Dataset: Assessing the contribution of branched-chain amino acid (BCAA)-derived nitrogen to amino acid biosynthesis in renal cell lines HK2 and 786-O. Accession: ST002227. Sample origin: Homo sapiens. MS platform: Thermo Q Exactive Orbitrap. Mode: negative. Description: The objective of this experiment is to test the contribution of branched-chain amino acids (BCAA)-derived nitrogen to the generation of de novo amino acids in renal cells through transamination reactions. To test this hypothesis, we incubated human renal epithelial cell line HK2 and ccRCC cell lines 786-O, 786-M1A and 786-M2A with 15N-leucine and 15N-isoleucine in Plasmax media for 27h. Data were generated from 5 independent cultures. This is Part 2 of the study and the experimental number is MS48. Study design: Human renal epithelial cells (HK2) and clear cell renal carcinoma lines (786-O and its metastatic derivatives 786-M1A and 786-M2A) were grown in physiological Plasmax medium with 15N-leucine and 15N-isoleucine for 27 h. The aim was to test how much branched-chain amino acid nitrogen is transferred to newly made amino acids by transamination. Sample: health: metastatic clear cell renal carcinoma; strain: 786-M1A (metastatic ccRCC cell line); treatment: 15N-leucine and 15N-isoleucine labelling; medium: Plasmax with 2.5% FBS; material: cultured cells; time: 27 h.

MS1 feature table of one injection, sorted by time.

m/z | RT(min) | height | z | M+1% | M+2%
153.092 | 8.75 | 5.2e4 | - | - | -
203.028 | 8.77 | 3.9e5 | - | - | -
78.919 | 8.77 | 1.4e5 | - | - | -
202.033 | 8.77 | 1.1e5 | - | - | -
300.128 | 8.77 | 7.4e4 | - | - | -
180.025 | 8.77 | 5.3e4 | - | - | -
378.096 | 8.77 | 4.8e4 | - | - | -
260.979 | 8.79 | 3.3e5 | - | - | -
328.124 | 8.79 | 6.6e4 | - | - | -
290.087 | 8.81 | 1.2e5 | - | - | -
351.982 | 8.81 | 8.2e4 | - | - | -
392.993 | 8.81 | 8.0e4 | - | - | -
174.008 | 8.81 | 5.2e4 | - | - | -
383.113 | 8.81 | 4.8e4 | - | - | -
265.047 | 8.83 | 8.7e5 | 1 | 6 | -
369.992 | 8.83 | 3.3e5 | 1 | 18 | 13
294.012 | 8.83 | 1.4e5 | - | - | -
269.963 | 8.83 | 1.3e5 | - | - | -
309.101 | 8.83 | 7.0e4 | - | - | -
287.029 | 8.83 | 5.2e4 | - | - | -
121.066 | 8.83 | 5.2e4 | - | - | -
327.021 | 8.83 | 5.1e4 | - | - | -
208.984 | 8.86 | 7.7e5 | - | - | -
105.936 | 8.86 | 4.1e5 | - | - | -
293.014 | 8.86 | 1.8e5 | - | - | -
124.121 | 8.86 | 1.6e5 | - | - | -
137.035 | 8.86 | 6.9e4 | - | - | -
79.956 | 8.86 | 6.5e4 | - | - | -
335.935 | 8.86 | 6.2e4 | - | - | -
434.025 | 8.86 | 5.4e4 | - | - | -
100.004 | 8.86 | 5.2e4 | - | - | -
212.834 | 8.88 | 4.5e5 | - | - | -
364.091 | 8.88 | 1.4e5 | - | - | -
79.956 | 8.88 | 1.3e5 | - | - | -
247.981 | 8.88 | 8.9e4 | - | - | -
155.107 | 8.88 | 7.5e4 | - | - | -
264.160 | 8.88 | 6.9e4 | - | - | -
114.901 | 8.88 | 5.9e4 | - | - | -
412.043 | 8.88 | 5.5e4 | - | - | -
118.064 | 8.88 | 5.3e4 | - | - | -
308.098 | 8.90 | 5.5e5 | - | - | -
126.011 | 8.90 | 5.3e5 | - | - | -
129.092 | 8.92 | 6.3e5 | - | - | -
214.832 | 8.92 | 4.9e5 | - | - | -
418.000 | 8.92 | 3.4e5 | - | - | -
114.936 | 8.92 | 2.2e5 | - | - | -
564.996 | 8.92 | 2.1e5 | - | - | -
457.992 | 8.92 | 1.4e5 | - | - | -
278.980 | 8.92 | 6.2e4 | - | - | -
415.102 | 8.92 | 5.6e4 | - | - | -
306.085 | 8.92 | 5.6e4 | - | - | -
121.029 | 8.94 | 7.7e5 | - | - | -
124.002 | 8.94 | 7.2e5 | - | - | -
103.999 | 8.94 | 4.8e5 | - | - | -
124.020 | 8.94 | 4.0e5 | - | - | -
123.992 | 8.94 | 3.7e5 | - | - | -
123.999 | 8.94 | 2.1e5 | - | - | -
334.081 | 8.94 | 1.5e5 | - | - | -
116.934 | 8.94 | 1.1e5 | - | - | -
396.017 | 8.94 | 7.6e4 | - | - | -
433.112 | 8.94 | 6.3e4 | - | - | -
103.076 | 8.94 | 5.0e4 | - | - | -
126.011 | 8.96 | 6.7e5 | - | - | -
646.047 | 8.96 | 1.5e5 | - | - | -
401.945 | 8.96 | 1.3e5 | - | - | -
124.023 | 8.96 | 1.0e5 | - | - | -
624.064 | 8.96 | 8.8e4 | - | - | -
223.028 | 8.96 | 8.6e4 | - | - | -
435.915 | 8.96 | 7.0e4 | - | - | -
305.044 | 8.96 | 6.1e4 | - | - | -
523.027 | 8.96 | 5.2e4 | - | - | -
227.071 | 8.96 | 5.1e4 | - | - | -
124.002 | 8.98 | 7.1e5 | - | - | -
138.019 | 8.98 | 6.6e5 | - | - | -
79.957 | 8.98 | 3.1e5 | - | - | -
521.032 | 8.98 | 2.5e5 | - | - | -
134.894 | 8.98 | 1.6e5 | - | - | -
124.121 | 8.98 | 1.5e5 | - | - | -
124.016 | 8.98 | 1.4e5 | - | - | -
123.967 | 8.98 | 9.4e4 | - | - | -
211.133 | 8.98 | 9.0e4 | - | - | -
418.190 | 8.98 | 6.2e4 | - | - | -
486.021 | 8.98 | 5.7e4 | - | - | -
362.138 | 8.98 | 5.3e4 | - | - | -
411.982 | 8.98 | 5.0e4 | - | - | -
125.006 | 9.00 | 8.2e5 | - | - | -
76.970 | 9.00 | 2.3e5 | - | - | -
197.975 | 9.00 | 1.5e5 | - | - | -
668.028 | 9.00 | 1.5e5 | - | - | -
711.992 | 9.00 | 1.2e5 | - | - | -
163.999 | 9.02 | 7.5e5 | - | - | -
298.971 | 9.02 | 4.5e5 | 1 | 18 | 4
299.968 | 9.02 | 3.9e5 | - | - | -
125.004 | 9.02 | 3.9e5 | - | - | -
207.989 | 9.02 | 2.6e5 | - | - | -
85.029 | 9.02 | 2.5e5 | - | - | -
543.014 | 9.02 | 2.4e5 | - | - | -
499.050 | 9.02 | 2.0e5 | - | - | -
357.939 | 9.02 | 1.9e5 | 1 | 27 | -
335.094 | 9.02 | 1.7e5 | - | - | -
